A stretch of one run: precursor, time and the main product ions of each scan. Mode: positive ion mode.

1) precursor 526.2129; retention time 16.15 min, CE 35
445.4429 ... 23, 466.7227 ... 24, 498.7380 ... 68, 508.2618 ... 100

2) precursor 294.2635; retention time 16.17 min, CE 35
248.9760 ... 100, 276.0518 ... 4

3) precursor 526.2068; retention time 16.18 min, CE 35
424.9851 ... 24, 430.8078 ... 30, 446.0693 ... 100, 479.9515 ... 46, 480.8194 ... 33, 484.2308 ... 46, 507.6990 ... 65, 509.0369 ... 90

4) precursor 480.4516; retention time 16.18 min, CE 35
283.8234 ... 44, 336.0750 ... 22, 379.1236 ... 15, 419.4184 ... 19, 420.8883 ... 69, 422.7659 ... 23, 433.3956 ... 16, 435.2947 ... 52, 436.8627 ... 39, 443.8154 ... 19, 461.9782 ... 100, 462.7017 ... 20, 463.4425 ... 12

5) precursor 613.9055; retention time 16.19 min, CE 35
255.0829 ... 81, 282.3528 ... 49, 326.9914 ... 40, 356.8597 ... 100, 499.8218 ... 50, 525.4842 ... 34, 572.4692 ... 31

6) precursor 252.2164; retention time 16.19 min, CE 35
207.1571 ... 100, 210.1657 ... 5, 210.9963 ... 14, 233.9980 ... 30, 235.0092 ... 5

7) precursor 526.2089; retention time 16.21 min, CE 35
304.9297 ... 28, 410.1799 ... 17, 414.0968 ... 40, 435.0349 ... 28, 445.8198 ... 16, 449.8806 ... 29, 479.7895 ... 21, 483.7959 ... 37, 485.7704 ... 24, 489.7039 ... 19, 496.0145 ... 16, 508.2026 ... 100, 508.8719 ... 18, 516.9410 ... 45

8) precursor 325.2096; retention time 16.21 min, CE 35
268.1651 ... 49, 269.2344 ... 100, 280.1273 ... 3, 306.8635 ... 4

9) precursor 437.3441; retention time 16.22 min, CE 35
149.0004 ... 3, 391.0194 ... 12, 392.1265 ... 100, 395.8124 ... 4, 420.2797 ... 3, 421.1911 ... 4

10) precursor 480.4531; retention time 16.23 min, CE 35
198.1831 ... 10, 368.0076 ... 17, 370.8586 ... 15, 373.8120 ... 20, 400.8117 ... 13, 418.7855 ... 11, 433.8762 ... 12, 434.7628 ... 16, 439.0029 ... 100, 451.2384 ... 47, 462.8701 ... 22, 464.0275 ... 34

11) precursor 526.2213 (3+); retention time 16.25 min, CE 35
289.0158 ... 19, 416.1626 ... 40, 428.0657 ... 20, 436.1071 ... 41, 464.9048 ... 27, 466.7971 ... 22, 479.8664 ... 26, 507.8135 ... 26, 508.7053 ... 100

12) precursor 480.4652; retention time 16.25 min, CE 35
375.2509 ... 22, 379.4696 ... 21, 381.9756 ... 57, 392.2459 ... 14, 401.7567 ... 17, 408.3510 ... 19, 415.8891 ... 16, 437.0317 ... 27, 439.1616 ... 24, 439.8119 ... 25, 444.7868 ... 11, 460.9409 ... 26, 461.8165 ... 100, 463.0426 ... 39

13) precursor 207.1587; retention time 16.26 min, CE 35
88.9668 ... 18, 133.0138 ... 46, 145.0584 ... 25, 150.9914 ... 100, 178.8659 ... 3, 189.1268 ... 9, 191.0050 ... 4

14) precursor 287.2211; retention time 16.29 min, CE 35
110.9872 ... 16, 124.9957 ... 17, 142.9709 ... 12, 159.0916 ... 22, 163.0965 ... 14, 174.9895 ... 69, 181.1102 ... 12, 186.9568 ... 51, 189.0614 ... 24, 189.8085 ... 14, 191.0329 ... 24, 199.0783 ... 31, 202.1859 ... 13, 214.9666 ... 14, 217.0233 ... 31, 223.0274 ... 52, 225.0268 ... 85, 231.1247 ... 11, 245.7812 ... 100, 255.1896 ... 13, 269.2221 ... 95, 270.0426 ... 16

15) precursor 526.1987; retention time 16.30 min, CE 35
327.1141 ... 19, 428.2096 ... 41, 435.8932 ... 24, 454.0533 ... 24, 480.8652 ... 47, 484.9622 ... 24, 507.8774 ... 26, 508.9747 ... 100, 511.9127 ... 19

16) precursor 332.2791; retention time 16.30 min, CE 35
140.9527 ... 6, 254.0171 ... 11, 256.7974 ... 5, 271.8016 ... 7, 273.0507 ... 7, 274.0426 ... 6, 275.8789 ... 7, 286.6956 ... 20, 291.0098 ... 54, 298.2534 ... 4, 300.9366 ... 4, 304.0789 ... 13, 313.0297 ... 5, 313.8701 ... 100, 314.7993 ... 22

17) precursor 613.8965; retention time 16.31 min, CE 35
356.3343 ... 100, 358.2935 ... 67, 528.4997 ... 26, 533.9564 ... 49, 595.8763 ... 77, 597.0820 ... 80, 613.9039 ... 22

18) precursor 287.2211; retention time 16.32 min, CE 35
111.0624 ... 22, 125.0648 ... 23, 145.1192 ... 7, 160.9840 ... 10, 162.9359 ... 11, 174.9388 ... 17, 188.8889 ... 12, 197.1402 ... 11, 199.1166 ... 18, 222.8227 ... 19, 225.0069 ... 60, 226.2013 ... 8, 227.1755 ... 8, 240.1354 ... 9, 242.1935 ... 8, 242.8166 ... 11, 245.0299 ... 10, 245.8992 ... 43, 269.1018 ... 100, 270.3236 ... 15, 271.1239 ... 11, 273.0365 ... 18

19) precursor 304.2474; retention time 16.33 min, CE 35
199.0884 ... 4, 218.9746 ... 4, 240.9297 ... 5, 258.8495 ... 8, 262.7680 ... 14, 280.7713 ... 4, 286.1461 ... 53, 286.9075 ... 100

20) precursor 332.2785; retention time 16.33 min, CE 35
227.0779 ... 4, 240.0149 ... 14, 256.2617 ... 9, 259.8479 ... 4, 269.0140 ... 21, 286.1385 ... 5, 287.0240 ... 33, 290.9852 ... 97, 301.0325 ... 11, 301.8255 ... 18, 303.9988 ... 10, 313.8401 ... 100, 314.9318 ... 8

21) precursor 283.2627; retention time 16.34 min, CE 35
92.9179 ... 6, 94.9705 ... 17, 97.0099 ... 7, 107.0321 ... 5, 108.9536 ... 13, 110.9751 ... 5, 121.1101 ... 13, 123.0225 ... 9, 135.1270 ... 20, 149.1191 ... 19, 151.1066 ... 10, 163.0983 ... 8, 169.0593 ... 5, 170.9600 ... 7, 177.1735 ... 10, 191.0692 ... 7, 199.1906 ... 4, 241.7577 ... 13, 247.2453 ... 56, 265.1873 ... 100, 267.0143 ... 16, 268.0040 ... 5

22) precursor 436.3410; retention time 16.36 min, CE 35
390.3949 ... 12, 391.1071 ... 100

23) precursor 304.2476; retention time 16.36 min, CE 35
199.1425 ... 11, 259.0023 ... 5, 262.8358 ... 30, 280.9332 ... 7, 286.1013 ... 46, 286.9229 ... 100

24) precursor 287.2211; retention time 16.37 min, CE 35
110.9462 ... 10, 160.9269 ... 7, 163.0207 ... 8, 174.9458 ... 36, 177.1154 ... 7, 184.9149 ... 6, 186.9484 ... 13, 189.0702 ... 5, 190.0511 ... 5, 213.2566 ... 8, 217.2502 ... 7, 223.0012 ... 21, 224.7509 ... 17, 241.1388 ... 9, 242.1752 ... 7, 243.2117 ... 13, 245.8583 ... 6, 257.2668 ... 6, 259.0257 ... 19, 260.0061 ... 9, 269.1505 ... 100, 269.9743 ... 30

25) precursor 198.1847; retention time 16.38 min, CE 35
67.0047 ... 18, 68.9782 ... 40, 71.8899 ... 22, 78.9913 ... 22, 80.9661 ... 43, 82.9694 ... 93, 84.9199 ... 12, 85.8798 ... 18, 92.9472 ... 48, 94.9379 ... 48, 97.0068 ... 100, 107.0060 ... 54, 109.0621 ... 16, 111.0374 ... 37, 114.0291 ... 32, 121.0550 ... 55, 124.9964 ... 16, 128.0520 ... 31, 134.9598 ... 12, 156.1234 ... 16, 163.0634 ... 14, 180.1061 ... 16

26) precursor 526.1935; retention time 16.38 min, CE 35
177.2121 ... 22, 274.0963 ... 44, 302.0861 ... 13, 375.0690 ... 14, 409.9223 ... 14, 427.4850 ... 23, 438.1107 ... 25, 446.9320 ... 9, 479.9440 ... 37, 481.6658 ... 45, 484.9262 ... 76, 507.4962 ... 100

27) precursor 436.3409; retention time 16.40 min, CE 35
149.0132 ... 3, 390.9904 ... 100

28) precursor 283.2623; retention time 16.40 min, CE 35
81.0029 ... 5, 94.9747 ... 17, 97.0494 ... 6, 107.0746 ... 4, 109.0195 ... 12, 121.0993 ... 5, 123.1027 ... 5, 125.1239 ... 3, 135.0034 ... 21, 149.1088 ... 21, 150.9995 ... 6, 163.1141 ... 5, 165.0831 ... 4, 177.1334 ... 5, 191.1242 ... 5, 213.0493 ... 7, 227.0919 ... 3, 241.0822 ... 8, 242.0370 ... 13, 247.2576 ... 58, 265.1829 ... 100, 266.9923 ... 17

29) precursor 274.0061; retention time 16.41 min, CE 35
80.9506 ... 13, 100.0456 ... 12, 106.9190 ... 10, 134.9852 ... 22, 147.0527 ... 11, 149.0704 ... 15, 173.0659 ... 14, 177.1138 ... 20, 189.1555 ... 16, 190.1787 ... 12, 191.8391 ... 14, 203.2144 ... 40, 214.9641 ... 17, 218.2683 ... 15, 227.0387 ... 11, 228.0646 ... 51, 231.2701 ... 11, 232.9323 ... 23, 246.0391 ... 16, 255.2020 ... 17, 256.1277 ... 100, 256.9907 ... 20

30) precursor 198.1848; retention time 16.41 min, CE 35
67.0424 ... 15, 70.9857 ... 13, 71.9858 ... 20, 78.8738 ... 26, 80.9215 ... 49, 82.9348 ... 100, 85.9898 ... 16, 92.9686 ... 47, 94.9606 ... 45, 96.9755 ... 93, 99.9618 ... 33, 107.0866 ... 52, 109.0978 ... 15, 111.0776 ... 33, 114.0518 ... 28, 120.9807 ... 66, 125.0653 ... 14, 128.0124 ... 30, 135.0860 ... 12, 156.9249 ... 11, 163.1627 ... 17, 180.0680 ... 25

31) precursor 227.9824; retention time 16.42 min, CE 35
186.8788 ... 100, 209.2107 ... 5, 210.1134 ... 3

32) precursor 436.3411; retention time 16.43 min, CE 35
149.0377 ... 4, 278.8776 ... 3, 390.4543 ... 12, 391.0734 ... 100

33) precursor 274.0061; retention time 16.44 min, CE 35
95.0845 ... 13, 135.1632 ... 11, 138.0918 ... 8, 147.9937 ... 12, 148.9399 ... 20, 149.9588 ... 21, 171.0740 ... 10, 177.1422 ... 9, 191.1119 ... 19, 199.1252 ... 27, 201.2113 ... 15, 204.1417 ... 9, 212.9112 ... 31, 228.0342 ... 11, 229.9426 ... 39, 232.9260 ... 100, 246.1804 ... 10, 248.1574 ... 21, 250.7218 ... 8, 257.1731 ... 30, 258.9581 ... 10

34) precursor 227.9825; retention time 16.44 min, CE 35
186.8481 ... 100, 191.0588 ... 3, 209.1966 ... 9, 210.1832 ... 6

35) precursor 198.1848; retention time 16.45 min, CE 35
66.9179 ... 21, 68.9519 ... 51, 72.0621 ... 16, 78.8762 ... 18, 80.9578 ... 55, 82.8862 ... 100, 85.9648 ... 22, 92.9153 ... 37, 95.0114 ... 49, 97.0026 ... 90, 99.9892 ... 36, 106.9847 ... 62, 109.0027 ... 13, 111.0665 ... 33, 114.0367 ... 29, 121.0200 ... 43, 125.0808 ... 22, 128.1252 ... 23, 135.0156 ... 15, 156.9218 ... 11, 163.0955 ... 15, 180.0869 ... 21

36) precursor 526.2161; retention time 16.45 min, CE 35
433.6346 ... 16, 466.5237 ... 14, 479.9312 ... 100, 482.6484 ... 28, 507.9057 ... 59

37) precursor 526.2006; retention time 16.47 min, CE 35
301.3369 ... 10, 461.6988 ... 21, 466.9680 ... 100, 479.8956 ... 31, 480.9715 ... 57, 481.9327 ... 45, 497.7844 ... 25

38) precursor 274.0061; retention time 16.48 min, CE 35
122.9829 ... 21, 158.9849 ... 10, 163.0562 ... 14, 174.0984 ... 19, 177.0166 ... 13, 193.9997 ... 25, 211.1615 ... 15, 213.1081 ... 10, 215.9966 ... 15, 217.2742 ... 66, 218.2392 ... 11, 228.0749 ... 50, 230.1493 ... 30, 232.8146 ... 100, 239.0565 ... 15, 240.0247 ... 13, 246.2526 ... 8, 247.8635 ... 17, 255.1866 ... 17, 256.0803 ... 57, 257.0429 ... 26, 258.1608 ... 11

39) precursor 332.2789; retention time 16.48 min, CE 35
127.0312 ... 5, 177.8549 ... 10, 191.2156 ... 7, 198.2459 ... 5, 205.1049 ... 22, 235.8904 ... 10, 240.1505 ... 7, 252.8006 ... 7, 256.2819 ... 10, 269.0482 ... 7, 271.2389 ... 7, 272.9628 ... 22, 273.8759 ... 5, 285.9673 ... 7, 287.0699 ... 42, 288.0522 ... 8, 290.9701 ... 42, 297.3572 ... 7, 303.9332 ... 8, 308.6779 ... 24, 313.9028 ... 100, 314.7872 ... 40

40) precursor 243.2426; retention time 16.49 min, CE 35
147.0992 ... 3, 187.0453 ... 6, 196.8624 ... 12, 198.1409 ... 100, 200.9679 ... 9, 201.8145 ... 7, 207.1446 ... 4, 225.1835 ... 41, 226.9893 ... 4

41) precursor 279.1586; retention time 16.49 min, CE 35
149.0463 ... 25, 167.0296 ... 13, 200.9894 ... 5, 204.1912 ... 11, 204.8896 ... 100, 221.1975 ... 6, 223.1252 ... 3, 233.0288 ... 4, 237.9700 ... 16, 243.2768 ... 3, 261.0319 ... 16, 263.1384 ... 3

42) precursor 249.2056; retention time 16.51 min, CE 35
100.9753 ... 6, 114.9044 ... 31, 116.9285 ... 12, 158.8825 ... 5, 172.9902 ... 100, 174.9496 ... 8, 193.0771 ... 4, 231.0766 ... 14

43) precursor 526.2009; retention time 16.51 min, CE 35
342.1681 ... 52, 395.2939 ... 25, 427.8323 ... 30, 462.9889 ... 37, 466.9607 ... 51, 489.8141 ... 25, 498.2359 ... 51, 508.0284 ... 100, 523.9564 ... 25

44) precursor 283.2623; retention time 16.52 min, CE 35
92.9374 ... 5, 95.0019 ... 15, 96.9959 ... 4, 109.1379 ... 12, 110.9891 ... 7, 121.0003 ... 14, 122.8693 ... 5, 125.1152 ... 4, 135.0516 ... 25, 149.0114 ... 13, 151.0510 ... 4, 163.1058 ... 7, 165.2043 ... 5, 177.1082 ... 4, 197.0355 ... 3, 213.1031 ... 6, 241.0645 ... 8, 242.0840 ... 4, 265.2301 ... 100, 267.0418 ... 10

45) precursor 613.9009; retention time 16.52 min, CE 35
595.4669 ... 74, 596.2115 ... 100, 599.8025 ... 97, 604.5504 ... 98

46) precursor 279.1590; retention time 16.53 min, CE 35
121.0433 ... 3, 148.9947 ... 28, 167.1404 ... 6, 201.1165 ... 4, 204.9799 ... 100, 221.1540 ... 3, 232.7543 ... 4, 235.0016 ... 5, 237.7714 ... 25, 243.2670 ... 5, 260.9652 ... 11

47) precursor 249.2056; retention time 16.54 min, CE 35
114.8558 ... 26, 116.9805 ... 10, 159.0025 ... 5, 173.0399 ... 100, 174.8794 ... 9, 231.0312 ... 10

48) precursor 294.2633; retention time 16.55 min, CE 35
249.0926 ... 100, 275.9836 ... 6

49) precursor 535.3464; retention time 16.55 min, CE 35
266.9962 ... 14, 281.1694 ... 37, 519.3036 ... 100

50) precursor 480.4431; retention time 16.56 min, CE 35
314.8576 ... 16, 323.0287 ... 30, 373.0492 ... 24, 439.0826 ... 20, 439.9581 ... 44, 450.9130 ... 21, 462.1484 ... 100, 463.4433 ... 33

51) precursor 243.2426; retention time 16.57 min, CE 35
141.9796 ... 3, 152.9553 ... 8, 196.9781 ... 6, 198.2367 ... 100, 201.0186 ... 12, 202.0374 ... 9, 215.0390 ... 4, 225.0673 ... 43, 226.7454 ... 4

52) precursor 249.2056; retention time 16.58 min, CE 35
100.9709 ... 5, 114.8803 ... 30, 116.9474 ... 11, 159.0224 ... 5, 173.0109 ... 100, 174.9081 ... 8, 230.9926 ... 12

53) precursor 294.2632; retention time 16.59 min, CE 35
249.1435 ... 100

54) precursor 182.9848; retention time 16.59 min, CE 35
141.8983 ... 100, 165.0283 ... 3

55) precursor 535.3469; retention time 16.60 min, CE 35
265.0417 ... 3, 267.0915 ... 9, 281.0485 ... 55, 298.7413 ... 3, 518.5986 ... 6, 519.2714 ... 100

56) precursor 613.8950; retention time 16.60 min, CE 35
357.1224 ... 59, 359.0618 ... 100, 525.7242 ... 22, 580.8514 ... 21, 595.6014 ... 17

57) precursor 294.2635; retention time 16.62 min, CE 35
249.0620 ... 100, 275.9321 ... 3

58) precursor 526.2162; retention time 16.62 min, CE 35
389.3518 ... 26, 438.0580 ... 26, 447.3062 ... 35, 462.7224 ... 33, 480.4426 ... 21, 506.3536 ... 33, 507.5200 ... 24, 517.7430 ... 100

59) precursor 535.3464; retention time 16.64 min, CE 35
264.9581 ... 3, 267.1613 ... 10, 281.1653 ... 33, 519.2897 ... 100

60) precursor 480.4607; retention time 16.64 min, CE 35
284.8871 ... 19, 378.2503 ... 30, 392.0266 ... 22, 400.9822 ... 32, 421.3053 ... 22, 433.9455 ... 27, 439.7231 ... 10, 462.7003 ... 100

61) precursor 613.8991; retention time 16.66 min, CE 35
357.0416 ... 23, 358.2062 ... 44, 389.1086 ... 25, 470.3631 ... 29, 515.8860 ... 99, 531.8349 ... 27, 534.1157 ... 30, 567.9262 ... 49, 576.5358 ... 70, 594.4978 ... 74, 595.8931 ... 100

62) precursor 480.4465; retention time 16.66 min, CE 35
352.2840 ... 16, 392.8923 ... 22, 417.7056 ... 33, 434.0552 ... 100, 438.5203 ... 96, 451.7663 ... 41, 461.9229 ... 18

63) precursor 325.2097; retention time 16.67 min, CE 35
213.1218 ... 3, 268.1738 ... 44, 269.1763 ... 100

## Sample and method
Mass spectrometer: LTQ-FT (Thermo Fisher Scientific)
This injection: a blank or control run
Title: LC-MS analysis of parsley
